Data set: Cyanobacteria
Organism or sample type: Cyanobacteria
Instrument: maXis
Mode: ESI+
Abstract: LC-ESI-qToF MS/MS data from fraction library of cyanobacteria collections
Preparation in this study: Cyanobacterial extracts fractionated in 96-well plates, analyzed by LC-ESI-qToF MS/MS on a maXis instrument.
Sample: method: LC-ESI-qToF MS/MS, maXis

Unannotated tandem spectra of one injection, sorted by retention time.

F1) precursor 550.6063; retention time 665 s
254.2790 / 100; 548.3741 / 99; 548.5654 / 89; 481.2714 / 86; 189.0909 / 74; 299.0996 / 72; 537.5512 / 70; 142.0866 / 69; 221.1618 / 69; 301.3023 / 68; 122.0982 / 66; 94.9048 / 65; 265.9643 / 64; 481.9021 / 64; 548.8696 / 61; 201.0375 / 59; 465.2173 / 59; 143.0962 / 58; 547.3093 / 58; 271.1471 / 57; 447.3566 / 57; 201.0742 / 55

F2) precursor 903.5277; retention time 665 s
661.3004 / 100; 575.2598 / 72; 662.3037 / 44; 515.2443 / 42; 576.2672 / 37; 226.9518 / 19; 473.2329 / 17; 516.2443 / 14; 547.2776 / 11; 663.3049 / 10; 362.9273 / 10; 520.2441 / 10; 487.2487 / 9; 660.2879 / 9; 459.2229 / 8; 460.2241 / 8; 870.5493 / 8; 430.9125 / 7; 872.5652 / 7; 543.2435 / 7; 593.2662 / 7; 634.8702 / 7

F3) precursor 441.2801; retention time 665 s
438.5019 / 100; 439.5045 / 97; 371.1624 / 15; 438.2395 / 10; 242.2838 / 9; 372.1685 / 8; 323.2223 / 8; 304.9740 / 6; 120.0056 / 6; 411.2104 / 5; 315.1547 / 5; 439.2306 / 5; 100.1044 / 5; 234.8926 / 5; 232.0837 / 5; 232.9847 / 5; 137.0616 / 4; 226.9473 / 4; 186.2266 / 4; 427.4731 / 4; 437.3605 / 4; 321.0976 / 4

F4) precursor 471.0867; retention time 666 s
172.1171 / 100; 469.2940 / 90; 469.3789 / 62; 232.9786 / 52; 116.0526 / 47; 267.9765 / 34; 306.1739 / 34; 265.9601 / 33; 128.9562 / 33; 188.1046 / 31; 175.9603 / 29; 378.9026 / 29; 184.8824 / 27; 289.0865 / 27; 210.1050 / 26; 223.1664 / 26; 303.1112 / 26; 200.9558 / 26; 129.9858 / 24; 229.0687 / 24; 266.9841 / 23; 166.0773 / 23

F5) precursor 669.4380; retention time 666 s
226.9550 / 100; 667.3989 / 85; 430.9117 / 56; 667.5004 / 50; 311.2902 / 46; 666.4081 / 46; 667.5647 / 42; 350.2769 / 39; 523.7433 / 38; 372.2456 / 34; 537.8995 / 34; 200.9558 / 31; 283.2608 / 31; 362.9295 / 30; 665.4568 / 29; 667.8616 / 29; 598.3848 / 27; 408.9985 / 26; 667.6053 / 26; 437.3771 / 25; 326.8809 / 25; 666.9871 / 24

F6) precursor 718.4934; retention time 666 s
306.1312 / 100; 307.1351 / 27; 158.9676 / 14; 222.1082 / 10; 226.9505 / 8; 583.8823 / 6; 714.4459 / 5; 308.1390 / 5; 379.9087 / 5; 389.2463 / 5; 405.2361 / 5; 715.4798 / 5; 554.3741 / 5; 142.0890 / 4; 153.0447 / 4; 339.1186 / 4; 121.0671 / 4; 211.0953 / 4; 350.2793 / 4; 233.0788 / 4; 374.2713 / 4; 387.2343 / 4

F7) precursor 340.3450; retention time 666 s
335.7856 / 100; 281.1019 / 94; 135.0011 / 92; 197.1469 / 92; 186.1886 / 90; 338.1326 / 90; 228.2354 / 86; 338.3570 / 86; 338.2655 / 82; 326.1797 / 78; 192.1343 / 76; 189.0882 / 73; 242.2489 / 73; 307.2226 / 73; 325.2607 / 71

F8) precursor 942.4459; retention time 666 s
762.2968 / 100; 763.3010 / 52; 764.2960 / 29; 765.3036 / 26; 226.9498 / 19; 507.4297 / 15; 494.5570 / 12; 430.9086 / 11; 745.2863 / 10; 523.5978 / 9; 940.0630 / 9; 607.2225 / 9; 939.5964 / 9; 701.3083 / 9; 747.2852 / 9; 522.5945 / 9; 524.6021 / 8; 939.4409 / 8; 940.7050 / 8; 940.7449 / 8; 809.8961 / 8; 431.9188 / 7

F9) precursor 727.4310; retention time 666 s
306.1314 / 100; 725.5006 / 41; 374.2713 / 36; 724.4977 / 29; 374.2285 / 23; 725.4038 / 23; 125.0595 / 20; 388.2504 / 20; 158.9593 / 19; 685.4321 / 19; 317.1349 / 18; 169.0854 / 17; 301.2126 / 17; 142.0914 / 17; 284.2360 / 17; 293.2246 / 16; 723.4960 / 16; 149.1030 / 16; 184.8851 / 16; 133.0801 / 15; 173.0588 / 15; 362.9265 / 15

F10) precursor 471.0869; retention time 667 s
116.0572 / 100; 172.1164 / 99; 469.3332 / 98; 469.3840 / 78; 469.2967 / 72; 226.9508 / 54; 224.9769 / 39; 174.1132 / 38; 265.9613 / 38; 267.9795 / 38; 122.0975 / 34; 385.1823 / 34; 439.3345 / 34; 468.3246 / 34; 220.2100 / 33; 330.8167 / 32; 246.1972 / 31; 172.1491 / 30; 399.2398 / 30; 435.0748 / 30; 129.9861 / 29; 208.0767 / 29

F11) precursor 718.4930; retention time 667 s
306.1306 / 100; 307.1359 / 27; 226.9515 / 19; 715.4938 / 15; 715.5348 / 14; 430.9105 / 13; 447.9012 / 13; 715.3922 / 12; 716.4153 / 12; 253.0903 / 11; 350.2644 / 9; 106.0482 / 9; 320.1484 / 9; 244.9719 / 9; 404.2408 / 9; 715.4319 / 9; 221.0999 / 9; 441.2993 / 9; 716.5796 / 9; 158.9609 / 9; 716.5176 / 9; 327.2044 / 8

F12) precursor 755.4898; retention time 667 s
556.3964 / 100; 557.4036 / 81; 374.2639 / 61; 430.9097 / 45; 226.9530 / 37; 753.5156 / 37; 232.0880 / 33; 270.9809 / 32; 389.2712 / 31; 684.4333 / 31; 752.5157 / 31; 473.0934 / 30; 388.2363 / 29; 549.4868 / 28; 375.3209 / 26; 165.0864 / 25; 753.1257 / 25; 753.7949 / 25; 250.0990 / 25; 266.9579 / 25; 752.8418 / 25; 149.1296 / 24

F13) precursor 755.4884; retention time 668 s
556.3931 / 100; 226.9509 / 27; 557.4037 / 27; 753.4980 / 23; 374.2666 / 20; 753.6016 / 17; 388.2460 / 16; 404.2426 / 15; 390.2640 / 14; 222.1086 / 14; 375.2570 / 14; 406.2448 / 14; 366.2617 / 13; 558.3981 / 12; 221.1029 / 11; 619.3912 / 11; 158.9646 / 10; 513.8925 / 10; 283.0503 / 10; 657.4705 / 10; 371.1591 / 9; 379.9301 / 9

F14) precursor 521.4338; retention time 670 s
455.3094 / 100; 519.3418 / 81; 456.3143 / 71; 518.3543 / 71; 519.2480 / 70; 518.4100 / 58; 519.5624 / 57; 518.5635 / 54; 241.2903 / 49; 519.3899 / 45; 259.8840 / 43; 381.1837 / 42; 207.1742 / 41; 320.8669 / 40; 226.9692 / 38; 332.8433 / 38; 184.8935 / 37; 518.4952 / 37; 171.0107 / 37; 235.1949 / 37; 270.3198 / 37; 366.2656 / 36

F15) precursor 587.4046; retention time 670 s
521.4597 / 100; 522.4642 / 64; 250.1037 / 51; 419.1607 / 47; 455.3156 / 47; 150.1290 / 45; 585.4580 / 44; 584.4404 / 41; 129.9909 / 38; 243.9447 / 38; 226.9512 / 37; 553.3589 / 36; 265.9713 / 35; 585.3297 / 35; 312.0295 / 34; 335.1425 / 34; 486.2144 / 34; 218.1076 / 32; 390.2651 / 32; 517.3802 / 32; 573.4094 / 32; 583.9420 / 32

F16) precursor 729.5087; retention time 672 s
306.1302 / 100; 727.4601 / 76; 404.2341 / 28; 727.5474 / 25; 307.1356 / 21; 727.7696 / 16; 685.4282 / 14; 299.2190 / 12; 402.2440 / 12; 725.4601 / 11; 362.9241 / 11; 687.4408 / 11; 292.1293 / 10; 470.3993 / 10; 699.0199 / 10; 376.2399 / 10; 657.4507 / 10; 407.2562 / 9; 469.0109 / 9; 364.1709 / 9; 291.2323 / 9; 327.2414 / 9

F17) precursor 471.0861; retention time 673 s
469.3296 / 100; 172.1136 / 20; 116.0505 / 16; 226.9471 / 15; 247.1507 / 13; 265.9619 / 11; 436.7496 / 10; 444.3452 / 10; 174.1127 / 10; 118.0544 / 10; 320.8556 / 10; 291.0690 / 9; 270.9692 / 9; 359.1574 / 9; 175.0064 / 9; 314.3461 / 9; 158.9612 / 8; 371.2319 / 8; 175.0275 / 8; 468.3055 / 8; 117.0643 / 8; 303.0699 / 8

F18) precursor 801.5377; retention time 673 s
226.9513 / 100; 430.9100 / 76; 799.5585 / 58; 441.2892 / 52; 158.9664 / 51; 227.9604 / 49; 799.4802 / 40; 372.2577 / 34; 767.5989 / 34; 786.5917 / 34; 307.1471 / 29; 436.1757 / 29; 157.0556 / 29; 150.1316 / 28; 151.1312 / 28; 176.9727 / 28; 451.3510 / 28; 630.4518 / 28; 607.3687 / 28; 642.1144 / 28; 350.2668 / 27; 529.8718 / 27

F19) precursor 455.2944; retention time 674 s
453.3897 / 100; 371.1515 / 8; 453.5104 / 8; 453.2955 / 6; 453.2354 / 6; 452.5189 / 5; 412.3084 / 5; 452.7283 / 5; 385.1806 / 5; 228.1266 / 5; 352.2785 / 5; 261.1417 / 4; 345.9960 / 4; 196.1142 / 4; 385.2304 / 4; 411.4070 / 4; 131.0815 / 4; 329.1641 / 4; 452.7791 / 4; 253.0648 / 3; 271.1507 / 3; 452.3728 / 3

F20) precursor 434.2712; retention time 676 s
374.2639 / 100; 226.9488 / 69; 432.2571 / 50; 432.1844 / 43; 122.0342 / 37; 181.9452 / 35; 197.9687 / 30; 431.2243 / 30; 338.2320 / 29; 144.1069 / 28; 186.2181 / 28; 343.2263 / 27; 117.0575 / 26; 149.0220 / 25; 142.0887 / 24; 431.1741 / 24; 260.1301 / 23; 150.1321 / 23; 375.2497 / 23; 243.9328 / 22; 281.3216 / 22; 368.9612 / 22

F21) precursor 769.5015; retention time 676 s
226.9506 / 100; 372.2488 / 67; 391.2574 / 45; 376.2397 / 42; 430.9058 / 40; 362.9256 / 39; 390.2541 / 39; 498.8961 / 36; 767.5582 / 35; 766.5628 / 30; 432.2607 / 28; 566.8868 / 26; 374.2658 / 24; 403.2636 / 24; 302.1623 / 23; 294.9367 / 22; 634.8627 / 22; 158.9652 / 21; 589.3901 / 21; 248.1299 / 21; 358.2327 / 21; 306.1281 / 20

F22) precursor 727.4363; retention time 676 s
306.1296 / 100; 725.5536 / 58; 685.4359 / 55; 252.8783 / 45; 725.4495 / 44; 469.3890 / 40; 724.6308 / 38; 391.1870 / 36; 166.0796 / 36; 355.1784 / 36; 226.9558 / 33; 290.1355 / 33; 304.1125 / 33; 407.2695 / 31; 452.7921 / 31; 376.2595 / 28; 593.8032 / 28; 598.1258 / 28; 725.5086 / 28; 470.3844 / 28; 661.4279 / 28; 712.4572 / 28

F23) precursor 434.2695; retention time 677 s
374.2720 / 100; 150.1293 / 49; 226.9512 / 48; 177.1185 / 43; 398.1963 / 38; 320.8676 / 36; 375.3337 / 36; 227.9605 / 35; 428.3384 / 35; 144.1098 / 34; 231.0942 / 34; 122.0985 / 34; 431.2711 / 32; 293.1776 / 31; 431.1842 / 31; 298.2168 / 30; 318.8635 / 30; 366.2211 / 30; 432.2542 / 30; 432.7389 / 30; 167.0431 / 28; 322.1938 / 28

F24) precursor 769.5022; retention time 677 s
226.9506 / 100; 362.9221 / 53; 498.9037 / 48; 430.9160 / 48; 372.2433 / 45; 566.8883 / 42; 390.2610 / 41; 766.5518 / 33; 336.2534 / 32; 360.2590 / 32; 432.2661 / 30; 358.2337 / 30; 767.5192 / 30; 634.8640 / 29; 767.6412 / 28; 492.2965 / 26; 388.2300 / 26; 376.2540 / 25; 416.2873 / 25; 430.3542 / 25; 420.2939 / 24; 703.8939 / 24

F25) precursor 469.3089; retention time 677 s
172.1130 / 100; 265.9638 / 75; 466.5413 / 44; 117.0559 / 36; 467.3612 / 34; 467.5352 / 33; 116.0545 / 31; 219.9539 / 30; 315.1971 / 30; 467.2598 / 28; 173.1194 / 28; 257.1812 / 26; 467.3005 / 26; 329.1733 / 25; 466.3074 / 25; 266.9652 / 24; 466.8205 / 24; 111.0792 / 23; 286.0451 / 23; 428.3260 / 23; 226.9544 / 22; 268.8474 / 22

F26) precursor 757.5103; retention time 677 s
755.4518 / 100; 226.9524 / 76; 390.2614 / 65; 755.5527 / 53; 430.9210 / 53; 754.5126 / 53; 755.6156 / 38; 755.7001 / 36; 302.1429 / 36; 754.5994 / 33; 136.0437 / 32; 130.1612 / 31; 142.0869 / 30; 739.4756 / 30; 368.2638 / 30; 566.8820 / 30; 158.9644 / 29; 523.3303 / 29; 441.3013 / 28; 695.4215 / 28; 150.1254 / 27; 549.9996 / 27

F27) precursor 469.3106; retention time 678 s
467.1004 / 100; 265.9641 / 63; 226.9512 / 55; 467.3666 / 52; 466.8255 / 50; 172.1140 / 49; 116.0536 / 46; 466.5364 / 44; 466.3181 / 43; 467.3002 / 37; 343.1583 / 28; 401.9481 / 28; 423.2854 / 28; 463.3588 / 27; 427.2770 / 26; 133.0990 / 26; 90.0498 / 25; 463.8300 / 25; 210.1116 / 24; 254.2832 / 24; 284.8144 / 24; 259.0738 / 24

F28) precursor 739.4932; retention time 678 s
388.2451 / 100; 735.5693 / 61; 265.9634 / 39; 390.2562 / 35; 372.2610 / 33; 736.5069 / 31; 389.2574 / 28; 430.9080 / 26; 634.8799 / 25; 216.9198 / 24; 374.2664 / 24; 737.5674 / 24; 259.9199 / 23; 158.9646 / 22; 736.5814 / 22; 305.1728 / 22; 255.2263 / 22; 669.4402 / 22; 386.2350 / 21; 737.4948 / 21; 336.2574 / 20; 468.2321 / 20

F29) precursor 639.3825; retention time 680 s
283.2662 / 100; 226.9529 / 85; 569.3107 / 79; 372.2478 / 59; 401.9352 / 55; 336.2499 / 54; 553.3086 / 52; 358.2344 / 46; 232.9916 / 45; 255.2260 / 44; 362.9257 / 44; 548.3079 / 44; 382.9383 / 41; 468.6798 / 40; 158.9616 / 39; 128.9544 / 37; 437.1707 / 37; 373.2403 / 36; 495.3342 / 36; 608.4248 / 36; 189.0889 / 35; 637.3917 / 35

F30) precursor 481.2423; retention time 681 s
441.2977 / 100; 479.4047 / 53; 442.3068 / 42; 478.3120 / 24; 242.2993 / 22; 479.2668 / 19; 144.1003 / 18; 325.1757 / 17; 479.2100 / 17; 440.3837 / 17; 107.9646 / 17; 478.4207 / 17; 245.1848 / 16; 415.1953 / 16; 434.2430 / 16; 256.2628 / 15; 173.0830 / 15; 283.1949 / 15; 415.2642 / 15; 376.2460 / 14; 359.3506 / 14; 348.1887 / 13

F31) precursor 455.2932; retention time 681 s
452.5181 / 100; 453.5207 / 100; 352.2839 / 88; 453.3819 / 47; 453.7911 / 47; 412.3026 / 43; 452.8059 / 43; 439.3060 / 37; 195.1048 / 34; 422.2695 / 33; 377.2240 / 33; 412.1310 / 33; 221.0703 / 31; 429.9656 / 31; 144.0989 / 30; 252.8789 / 30; 320.8763 / 30; 453.1633 / 28; 329.1738 / 28; 254.2792 / 27; 395.1683 / 27; 133.9814 / 26

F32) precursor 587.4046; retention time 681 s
226.9480 / 100; 585.4496 / 64; 335.1497 / 59; 250.1103 / 57; 585.3400 / 53; 184.0827 / 52; 585.5516 / 51; 554.3807 / 47; 227.9651 / 46; 216.9279 / 45; 158.9636 / 44; 242.1871 / 44; 154.0594 / 43; 517.4385 / 43; 307.1705 / 41; 173.0833 / 40; 315.9494 / 40; 421.1706 / 40; 501.3684 / 40; 583.9127 / 40; 584.3806 / 40; 255.1651 / 39

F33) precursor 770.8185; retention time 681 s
226.9519 / 100; 498.9105 / 38; 430.9118 / 30; 566.8984 / 23; 158.9642 / 18; 362.9281 / 18; 767.5065 / 16; 391.2632 / 15; 390.2700 / 15; 634.8848 / 14; 501.3462 / 13; 222.1068 / 12; 399.2325 / 12; 350.2717 / 11; 130.1610 / 11; 376.2494 / 11; 768.5377 / 11; 458.2623 / 11; 770.8230 / 11; 401.9401 / 11; 150.1227 / 10; 289.0799 / 10

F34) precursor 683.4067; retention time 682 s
226.9536 / 100; 613.3396 / 88; 390.2616 / 70; 166.0800 / 64; 303.1425 / 63; 681.5507 / 63; 488.4583 / 60; 183.1741 / 58; 511.9232 / 58; 265.9663 / 57; 215.0828 / 56; 612.8723 / 55; 171.9406 / 54; 411.8644 / 54; 476.3633 / 54; 658.4448 / 54; 391.2706 / 52; 546.3933 / 52; 142.0867 / 51; 409.9166 / 51; 664.4466 / 51; 681.3734 / 51

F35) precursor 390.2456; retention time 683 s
252.8753 / 100; 388.2491 / 81; 387.2074 / 57; 166.1147 / 52; 177.1179 / 43; 184.8849 / 41; 167.0348 / 38; 222.1093 / 38; 274.2690 / 36; 129.9883 / 34; 237.2491 / 34; 388.3927 / 34; 166.0771 / 30; 185.8844 / 29; 388.2056 / 26

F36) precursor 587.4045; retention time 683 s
226.9569 / 100; 379.9232 / 87; 461.2916 / 80; 585.4381 / 80; 243.9391 / 69; 553.4183 / 69; 200.9527 / 65; 282.9692 / 59; 311.9373 / 58; 542.3215 / 58; 154.0630 / 56; 199.0676 / 56; 363.9381 / 56; 158.9618 / 55; 448.1687 / 55; 554.8748 / 55; 555.3810 / 55; 140.0449 / 53; 551.3188 / 53; 173.0797 / 50; 409.3481 / 50; 541.5156 / 50

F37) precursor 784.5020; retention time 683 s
226.9513 / 100; 375.2545 / 53; 243.9391 / 42; 724.5112 / 34; 781.5296 / 33; 651.8643 / 28; 498.8804 / 27; 515.8980 / 26; 362.9212 / 24; 376.2553 / 24; 159.9708 / 24; 418.2840 / 24; 369.2978 / 23; 583.8708 / 22; 434.2846 / 22; 479.2935 / 22; 266.9708 / 20; 382.2516 / 19; 781.7054 / 19; 158.9635 / 19; 782.5198 / 19; 122.1002 / 18

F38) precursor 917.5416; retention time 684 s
534.2548 / 100; 620.2964 / 77; 533.2486 / 66; 506.2670 / 55; 460.2206 / 55; 535.2584 / 49; 649.2910 / 45; 607.2875 / 43; 494.5620 / 37; 562.2883 / 35; 621.3010 / 32; 915.5967 / 29; 462.2407 / 28; 900.5637 / 26; 495.5686 / 25; 901.5699 / 25; 461.2273 / 23; 914.5991 / 21; 899.5602 / 20; 648.2829 / 20; 362.9232 / 18; 547.2668 / 17

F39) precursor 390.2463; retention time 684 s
388.3921 / 100; 166.0812 / 86; 149.0231 / 72; 388.2029 / 72; 388.2493 / 69; 252.8783 / 64; 241.1845 / 60; 222.1181 / 59; 255.1581 / 59; 277.1097 / 58; 320.8618 / 54; 387.2334 / 54; 387.2777 / 53; 164.0761 / 52; 243.1163 / 51; 133.0822 / 48; 194.0858 / 44; 184.8907 / 37

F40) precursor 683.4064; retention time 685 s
226.9552 / 100; 681.5477 / 97; 447.8990 / 92; 679.4918 / 91; 134.9986 / 88; 681.4462 / 87; 158.9638 / 84; 362.9225 / 78; 191.1095 / 72; 182.1009 / 69; 573.3495 / 69; 613.3174 / 69; 307.1210 / 68; 465.2123 / 68; 434.2863 / 66; 221.1526 / 65; 311.9266 / 65; 666.8935 / 65; 393.2240 / 64; 566.8702 / 64; 642.4908 / 64; 298.2833 / 62

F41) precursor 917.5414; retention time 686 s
534.2580 / 100; 535.2629 / 64; 620.2972 / 52; 460.2227 / 39; 533.2518 / 36; 506.2632 / 34; 461.2273 / 32; 563.2969 / 27; 621.3052 / 27; 495.5703 / 25; 507.2653 / 24; 649.2979 / 23; 900.5757 / 23; 226.9505 / 21; 494.5657 / 21; 562.2902 / 19; 901.5648 / 17; 607.2969 / 16; 519.2383 / 16; 902.5815 / 14; 651.2995 / 14; 320.8586 / 14

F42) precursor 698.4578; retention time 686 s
226.9515 / 100; 430.9136 / 78; 311.2929 / 33; 312.2867 / 32; 374.2666 / 32; 566.8814 / 30; 362.9258 / 26; 390.2538 / 25; 695.4630 / 25; 313.2974 / 23; 673.1151 / 23; 696.4533 / 22; 447.9121 / 22; 695.6030 / 22; 695.5612 / 21; 166.1696 / 21; 366.2534 / 18; 434.2952 / 18; 342.8547 / 18; 225.0068 / 17; 350.2656 / 17; 372.2442 / 17

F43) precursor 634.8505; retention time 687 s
362.9253 / 100; 226.9513 / 65; 430.9140 / 62; 158.9639 / 29; 265.9599 / 14; 569.3181 / 13; 431.9191 / 12; 480.7211 / 11; 498.8983 / 11; 633.2988 / 11; 350.2744 / 11; 294.9402 / 10; 632.4858 / 10; 632.8583 / 10; 487.4182 / 10; 107.0734 / 9; 270.9788 / 9; 632.1097 / 9; 239.1324 / 9; 491.2954 / 9; 227.9539 / 8; 109.0817 / 8

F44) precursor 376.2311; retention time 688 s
374.2285 / 100; 289.1355 / 59; 226.9560 / 53; 374.3027 / 49; 166.0836 / 48; 222.1096 / 48; 195.1058 / 46; 340.1693 / 46; 373.2680 / 46; 374.1603 / 43; 122.0571 / 42; 243.9410 / 40; 175.9639 / 39

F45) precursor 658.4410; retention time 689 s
488.3355 / 100; 489.3392 / 53; 655.3836 / 38; 180.0650 / 37; 655.4943 / 37; 359.2401 / 28; 372.2572 / 26; 622.8846 / 25; 122.0947 / 24; 167.1492 / 24; 360.2194 / 24; 220.0668 / 23; 142.9734 / 23; 315.1629 / 22; 524.8168 / 22; 593.2698 / 22; 271.1924 / 22; 371.1378 / 22; 474.9252 / 22; 432.9225 / 21; 517.3779 / 21; 655.4193 / 21

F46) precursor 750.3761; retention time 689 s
709.3815 / 100; 711.3797 / 50; 712.3860 / 42; 710.3830 / 24; 226.9514 / 22; 695.3530 / 15; 748.5790 / 12; 265.9659 / 12; 354.2781 / 9; 693.3560 / 9; 150.1357 / 9; 501.3755 / 9; 552.5192 / 9; 709.5007 / 9; 372.2593 / 8; 403.3195 / 8; 681.4241 / 8; 362.9308 / 8; 447.8973 / 8; 373.2565 / 8; 374.8379 / 8; 684.4500 / 8

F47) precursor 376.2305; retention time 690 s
158.9637 / 100; 140.0805 / 76; 222.1099 / 74; 374.3410 / 71; 226.9571 / 68; 96.0831 / 62; 343.1979 / 62; 166.0838 / 61; 374.2374 / 61; 234.1921 / 56; 374.1470 / 56; 369.0961 / 55; 374.2824 / 55; 256.2373 / 53; 287.9480 / 53; 309.1999 / 53

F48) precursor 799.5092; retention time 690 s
226.9520 / 100; 158.9626 / 95; 362.9191 / 79; 448.2656 / 61; 797.5516 / 60; 376.2423 / 55; 729.4785 / 55; 797.7323 / 49; 739.5135 / 47; 448.0477 / 45; 592.8262 / 43; 797.5142 / 42; 740.5254 / 40; 441.2963 / 39; 308.2246 / 39; 159.1193 / 37; 795.5522 / 37; 530.8983 / 36; 797.6040 / 35; 738.5012 / 34; 306.1325 / 33; 390.1501 / 33

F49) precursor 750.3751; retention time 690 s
709.3771 / 100; 710.3827 / 68; 711.3847 / 42; 712.3803 / 21; 336.1745 / 10; 158.9628 / 10; 226.9480 / 9; 325.0602 / 9; 746.8541 / 9; 430.9121 / 7; 350.2646 / 7; 693.3473 / 7; 694.3456 / 7; 387.1771 / 6; 253.0974 / 6; 355.7234 / 6; 133.9769 / 6; 244.2257 / 6; 692.7947 / 6; 257.0788 / 5; 271.9812 / 5; 300.9610 / 5

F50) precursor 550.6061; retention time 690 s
481.2583 / 100; 226.9579 / 96; 130.1588 / 88; 254.2831 / 70; 434.3125 / 62; 209.1202 / 56; 502.2690 / 55; 519.3187 / 55; 548.3856 / 55; 133.0849 / 54; 482.5188 / 54; 345.9139 / 51; 508.9883 / 50; 282.3163 / 49; 298.3484 / 49; 441.2432 / 49; 519.8311 / 49; 150.1252 / 47; 293.2897 / 47; 366.1817 / 45; 481.3635 / 45; 547.4414 / 45

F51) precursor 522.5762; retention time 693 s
519.3391 / 100; 184.8866 / 96; 455.3234 / 91; 483.3513 / 83; 165.0948 / 69; 268.2952 / 69; 158.9590 / 64; 226.9845 / 62; 271.3260 / 62; 520.4373 / 62; 252.8693 / 60; 270.3405 / 60; 265.2616 / 59; 320.8578 / 59; 503.3073 / 59; 442.3187 / 58; 338.3361 / 57; 391.4054 / 56; 250.0371 / 53; 299.3553 / 52; 388.8669 / 52; 452.7605 / 52

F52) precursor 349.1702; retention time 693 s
347.1828 / 100; 347.2511 / 88; 218.1780 / 68; 347.1600 / 59; 347.2807 / 49; 158.9590 / 48; 142.1250 / 46; 329.2963 / 46; 347.3092 / 44; 227.8246 / 42; 347.1235 / 42

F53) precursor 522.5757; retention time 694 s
455.3049 / 100; 456.8330 / 97; 482.3555 / 97; 520.4545 / 90; 385.1719 / 87; 520.5700 / 82; 301.9214 / 78; 520.3183 / 78; 434.2008 / 76; 485.3333 / 75; 457.3519 / 74; 108.0865 / 72; 109.1023 / 72; 478.5331 / 71; 481.3356 / 71; 456.2888 / 69; 254.2897 / 68; 229.1053 / 65; 350.2589 / 65; 386.8799 / 65; 270.3170 / 64; 375.1793 / 64

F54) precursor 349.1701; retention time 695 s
347.1681 / 100; 347.2504 / 80; 333.1447 / 73; 305.2318 / 68; 214.0835 / 62; 347.1352 / 62; 247.9585 / 59; 281.2526 / 58; 218.1782 / 47; 308.2737 / 46; 347.3220 / 39; 307.2596 / 38

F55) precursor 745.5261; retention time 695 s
709.3815 / 100; 710.3785 / 9; 226.9528 / 8; 677.4853 / 6; 742.5188 / 5; 200.9519 / 5; 743.5714 / 5; 742.6259 / 5; 331.2374 / 5; 469.9272 / 4; 743.5173 / 4; 372.2655 / 4; 693.3528 / 4; 203.1053 / 4; 714.6866 / 4; 306.1375 / 4; 366.2708 / 4; 735.1049 / 4; 395.2993 / 4; 332.2158 / 4; 439.8947 / 4; 374.2650 / 4

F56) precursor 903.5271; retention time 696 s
606.2815 / 100; 520.2440 / 89; 519.2390 / 57; 226.9523 / 47; 521.2465 / 45; 607.2847 / 36; 492.2494 / 33; 494.5649 / 28; 593.2648 / 26; 608.2905 / 25; 575.2682 / 25; 505.2241 / 23; 548.2703 / 22; 533.2509 / 21; 493.2567 / 20; 635.2860 / 19; 460.2252 / 19; 886.5575 / 18; 770.8481 / 18; 547.2668 / 18; 702.8606 / 15; 566.8975 / 14

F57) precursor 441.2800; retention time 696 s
438.2769 / 100; 226.9474 / 97; 376.2441 / 73; 439.5149 / 67; 371.1717 / 66; 438.5066 / 65; 172.1129 / 59; 224.1456 / 59; 242.2895 / 56; 275.1105 / 54; 331.1721 / 54; 171.0107 / 53; 136.1085 / 49; 371.1055 / 49; 438.7810 / 49; 393.3002 / 47; 147.0020 / 45; 368.2328 / 45; 439.1628 / 45; 439.2891 / 45; 293.0683 / 44; 438.4602 / 42

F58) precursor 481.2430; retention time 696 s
441.2937 / 100; 442.2961 / 40; 479.2336 / 21; 305.2629 / 19; 412.2928 / 19; 155.1491 / 17; 300.2298 / 17; 411.2392 / 17; 474.3076 / 17; 461.2615 / 16; 479.2808 / 16; 209.0397 / 16; 254.2794 / 16; 478.2152 / 16; 274.1972 / 15; 441.3895 / 15; 343.1943 / 15; 478.2923 / 15; 478.7853 / 15; 372.7861 / 14; 464.3088 / 14; 479.5038 / 13

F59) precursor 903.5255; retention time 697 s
606.2794 / 100; 226.9505 / 61; 520.2445 / 51; 607.2835 / 41; 634.8722 / 28; 492.2482 / 28; 521.2454 / 27; 460.2277 / 24; 770.8500 / 23; 519.2366 / 23; 548.2686 / 23; 566.8806 / 20; 494.5587 / 20; 901.6398 / 20; 547.2729 / 19; 608.2874 / 18; 635.2821 / 17; 886.5494 / 17; 498.9029 / 17; 900.6238 / 17; 158.9608 / 17; 362.9247 / 16

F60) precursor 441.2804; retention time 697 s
438.5011 / 100; 439.5108 / 73; 181.0931 / 65; 376.2388 / 59; 341.1916 / 55; 439.2752 / 55; 122.0937 / 53; 315.1593 / 52; 373.2465 / 48; 420.3049 / 48; 438.2333 / 48; 184.8904 / 45; 299.1065 / 44; 439.3343 / 44; 271.1415 / 40; 305.1650 / 40; 385.2567 / 38; 258.7173 / 37; 373.1598 / 37; 375.1669 / 35; 439.4020 / 33

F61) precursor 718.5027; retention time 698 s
306.1277 / 100; 226.9512 / 36; 307.1348 / 32; 158.9634 / 31; 430.9163 / 30; 716.5772 / 16; 715.5574 / 16; 195.0629 / 15; 447.8955 / 15; 716.5004 / 15; 582.8117 / 14; 265.9642 / 14; 499.2433 / 14; 269.0424 / 14; 164.0723 / 13; 376.2453 / 13; 232.9087 / 13; 339.2907 / 13; 205.1200 / 13; 222.1036 / 13; 715.5947 / 12; 434.2993 / 12

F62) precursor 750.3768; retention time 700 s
709.3822 / 100; 711.3824 / 50; 710.3860 / 45; 712.3837 / 20; 693.3508 / 4; 713.3840 / 3; 226.9553 / 3; 695.3481 / 2; 694.3513 / 2; 747.8495 / 2; 747.5467 / 2; 350.2735 / 1; 655.3297 / 1; 746.6085 / 1; 711.5330 / 1; 521.2150 / 1; 708.8669 / 1; 441.3031 / 1; 746.5470 / 1

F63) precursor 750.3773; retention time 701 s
709.3810 / 100; 711.3811 / 62; 710.3838 / 41; 712.3846 / 15; 226.9513 / 4; 693.3486 / 3; 713.3870 / 3; 746.8487 / 2; 158.9654 / 1; 695.3445 / 1; 655.3156 / 1; 708.1816 / 1; 150.1352 / 1; 653.3191 / 1; 748.5656 / 1; 747.4469 / 1; 306.1292 / 1
